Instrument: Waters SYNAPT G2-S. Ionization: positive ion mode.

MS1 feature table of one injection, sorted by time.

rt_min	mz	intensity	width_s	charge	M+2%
3.47	125.096	4.5e2	20	-	-
3.47	369.114	4.5e2	65	-	-
3.47	489.134	3.8e2	28	-	-
3.55	401.141	1.3e3	35	-	-
3.55	291.084	6.6e2	20	-	-
3.55	272.089	6.0e2	23	-	-
3.55	189.023	5.8e2	23	-	-
3.55	307.152	4.9e2	43	-	-
3.55	309.169	4.5e2	32	-	-
3.55	274.107	4.1e2	43	-	-
3.61	183.101	1.5e3	20	-	-
3.61	209.941	6.5e2	70	-	-
3.61	163.112	5.1e2	45	-	-
3.69	149.096	1.5e3	20	-	-
3.69	153.055	1.4e3	16	-	-
3.69	173.079	1.3e3	25	-	-
3.69	203.107	1.2e3	68	-	-
3.69	329.099	7.3e2	28	-	-
3.69	138.990	5.2e2	141	-	-
3.75	233.117	1.3e3	28	-	-
3.75	255.118	1.1e3	28	-	-
3.75	179.107	4.1e2	41	-	-
3.83	443.152	1.7e3	36	-	-
3.83	199.180	1.5e3	15	-	-
3.83	271.151	1.4e3	36	-	-
3.89	273.075	1.9e3	15	-	-
3.89	445.110	1.8e3	20	-	-
3.89	326.196	1.4e3	16	-	-
3.89	410.147	8.0e2	52	-	-
3.89	141.071	4.8e2	32	-	-
3.89	463.119	4.6e2	36	-	-
3.89	188.938	3.8e2	60	-	-
3.94	197.912	3.1e2	32	-	-
4.02	471.179	1.2e3	20	-	-
4.02	223.132	1.2e3	25	-	-
4.02	136.931	1.1e3	172	-	-
4.02	233.014	9.8e2	16	-	-
4.02	179.065	9.7e2	36	-	-
4.02	455.186	6.3e2	73	-	-
4.02	268.095	6.0e2	52	-	-
4.02	225.123	4.9e2	28	-	-
4.02	523.251	4.3e2	32	-	-
4.02	116.951	2.2e2	28	-	-
4.08	423.126	1.8e3	32	-	-
4.16	473.198	1.7e3	16	-	-
4.16	193.130	7.6e2	51	-	-
4.16	217.105	4.7e2	28	-	-
4.16	102.013	3.4e2	117	-	-
4.16	411.124	2.4e2	28	-	-
4.22	140.068	1.9e3	268	-	-
4.22	149.096	1.5e3	17	-	-
4.22	398.141	5.6e2	32	-	-
4.22	150.915	4.3e2	129	-	-
4.22	111.969	4.1e2	116	-	-
4.22	299.090	3.8e2	56	-	-
4.30	247.131	1.4e3	28	-	-
4.30	403.091	8.7e2	20	-	-
4.30	232.996	5.4e2	32	-	-
4.30	231.137	4.6e2	32	-	-
4.30	207.062	4.5e2	48	-	-
4.30	220.111	3.8e2	73	-	-
4.30	175.148	3.6e2	36	-	-
4.30	467.153	2.7e2	36	-	-
4.36	177.127	1.3e3	33	-	-
4.36	138.055	7.4e2	20	-	-
4.36	173.096	4.9e2	36	-	-
4.36	233.056	3.0e2	25	-	-
4.42	409.182	1.8e3	15	-	-
4.42	387.161	1.1e3	41	-	-
4.42	283.169	5.0e2	16	-	-
4.49	301.161	1.6e3	20	-	-
4.49	147.117	1.5e3	16	-	-
4.49	275.125	1.4e3	33	-	-
4.49	317.210	1.2e3	20	-	-
4.49	131.951	7.3e2	186	-	-
4.49	157.101	4.6e2	56	-	-
4.49	307.150	3.4e2	28	-	-
4.55	227.126	7.9e2	28	-	-
4.55	247.890	4.1e2	68	-	-
4.55	196.976	3.2e2	25	-	-
4.63	235.131	9.7e2	33	-	-
4.63	141.984	8.5e2	138	-	-
4.63	209.928	8.1e2	101	-	-
4.63	290.857	5.9e2	140	-	-
4.63	156.042	4.1e2	59	-	-
4.69	411.161	1.4e3	16	-	-
4.69	486.233	1.1e3	20	-	-
4.69	183.116	1.0e3	13	-	-
4.69	205.121	6.2e2	28	-	-
4.69	128.063	5.9e2	61	-	-
4.69	101.940	5.7e2	152	-	-
4.69	141.070	4.6e2	40	-	-
4.69	215.106	3.1e2	41	-	-
4.69	489.135	2.8e2	23	-	-
4.77	208.944	2.0e3	172	-	-
4.77	141.959	9.4e2	132	-	-
4.77	457.203	8.4e2	25	-	-
4.77	286.920	7.1e2	169	-	-
4.77	223.907	4.7e2	140	-	-
4.77	259.095	4.6e2	20	-	-
4.77	191.933	3.8e2	28	-	-
4.77	287.093	3.6e2	20	-	-
4.77	143.960	1.9e2	28	-	-
4.82	125.987	1.3e3	239	-	-
4.82	114.972	8.5e2	25	-	-
4.82	445.109	5.9e2	16	-	-
4.82	179.917	5.8e2	105	-	-
4.82	245.081	4.9e2	23	-	-
4.82	161.096	4.5e2	41	-	-
4.82	151.111	4.4e2	28	-	-
4.82	309.081	3.5e2	64	-	-
4.82	197.909	3.5e2	28	-	-
4.82	174.128	2.9e2	68	-	-
4.82	471.184	2.7e2	20	-	-
4.82	177.901	2.2e2	20	-	-
4.82	185.926	2.0e2	28	-	-
4.88	192.948	1.2e3	182	-	-
4.88	192.922	5.9e2	64	-	-
4.88	361.197	5.9e2	20	-	-
4.88	227.884	5.6e2	147	-	-
4.88	173.930	2.9e2	68	-	-
4.96	236.938	1.9e3	88	-	-
4.96	112.956	1.7e3	190	-	-
4.96	370.221	1.3e3	20	-	-
4.96	125.097	1.2e3	20	-	-
4.96	144.992	6.4e2	145	-	-
4.96	237.934	5.4e2	89	-	-
4.96	473.195	4.4e2	48	-	-
4.96	467.190	3.7e2	20	-	-
4.96	279.864	3.5e2	72	-	-
4.96	236.167	3.0e2	28	-	-
4.96	301.105	2.1e2	36	-	-
5.02	253.194	2.0e3	28	-	-
5.02	452.180	1.9e3	31	-	-
5.02	151.075	1.8e3	13	-	-
5.02	283.084	1.6e3	23	-	-
5.02	180.102	1.3e3	21	-	-
5.02	209.939	1.2e3	81	-	-
5.02	121.101	6.7e2	12	-	-
5.02	316.212	6.5e2	23	-	-
5.02	203.068	6.1e2	16	-	-
5.02	222.959	5.2e2	68	-	-
5.02	317.146	4.7e2	36	-	-
5.02	177.055	3.5e2	28	-	-
5.02	243.893	3.1e2	25	-	-
5.02	140.996	2.7e2	52	-	-
5.02	171.117	2.6e2	33	-	-
5.02	154.967	2.4e2	31	-	-
5.02	117.069	1.8e2	20	-	-
5.10	167.917	1.9e3	88	-	-
5.10	293.138	1.4e3	21	-	-
5.10	159.957	8.9e2	177	-	-
5.10	156.890	5.8e2	36	-	-
5.10	181.071	4.2e2	61	-	-
5.10	214.917	4.1e2	92	-	-
5.10	250.954	2.7e2	20	-	-
5.10	294.137	2.7e2	20	-	-
5.15	218.928	1.8e3	169	-	-
5.15	250.900	1.4e3	116	-	-
5.15	158.962	1.3e3	189	-	-
5.15	149.023	1.1e3	20	-	-
5.15	309.936	8.1e2	105	-	-
5.15	184.885	5.2e2	141	-	-
5.15	270.910	4.5e2	33	-	-
5.15	399.158	4.5e2	48	-	-
5.15	247.885	3.6e2	44	-	-
5.15	263.089	2.8e2	24	-	-
5.15	194.929	2.4e2	23	-	-
5.15	288.921	2.3e2	48	-	-
5.15	389.817	2.2e2	40	-	-
5.15	215.016	2.1e2	43	-	-
5.23	363.104	2.1e3	16	-	-
5.23	407.129	2.0e3	15	-	-
5.23	455.186	1.6e3	15	-	-
5.23	117.935	1.2e3	197	-	-
5.23	181.933	1.2e3	88	-	-
5.23	114.971	9.7e2	96	-	-
5.23	472.254	6.7e2	28	-	-
5.23	185.096	6.1e2	31	-	-
5.23	138.988	5.0e2	36	-	-
5.23	149.907	4.8e2	152	-	-
5.23	213.923	3.8e2	76	-	-
5.23	116.951	2.7e2	52	-	-
5.29	297.167	1.7e3	20	-	-
5.29	299.127	1.2e3	15	-	-
5.29	475.120	1.1e3	25	-	-
5.29	233.079	1.1e3	16	-	-
5.29	414.269	5.2e2	89	-	-
5.29	193.917	4.2e2	125	-	-
5.29	177.958	2.7e2	31	-	-
5.35	126.972	1.8e3	197	-	-
5.35	254.022	1.6e3	12	-	-
5.35	486.141	1.3e3	25	-	-
5.35	153.022	9.5e2	36	-	-
5.35	405.114	6.0e2	35	-	-
5.35	210.034	5.2e2	59	-	-
5.35	345.176	5.1e2	28	-	-
5.35	124.087	4.2e2	40	-	-
5.35	101.965	2.4e2	36	-	-
5.43	151.922	1.6e3	91	-	-
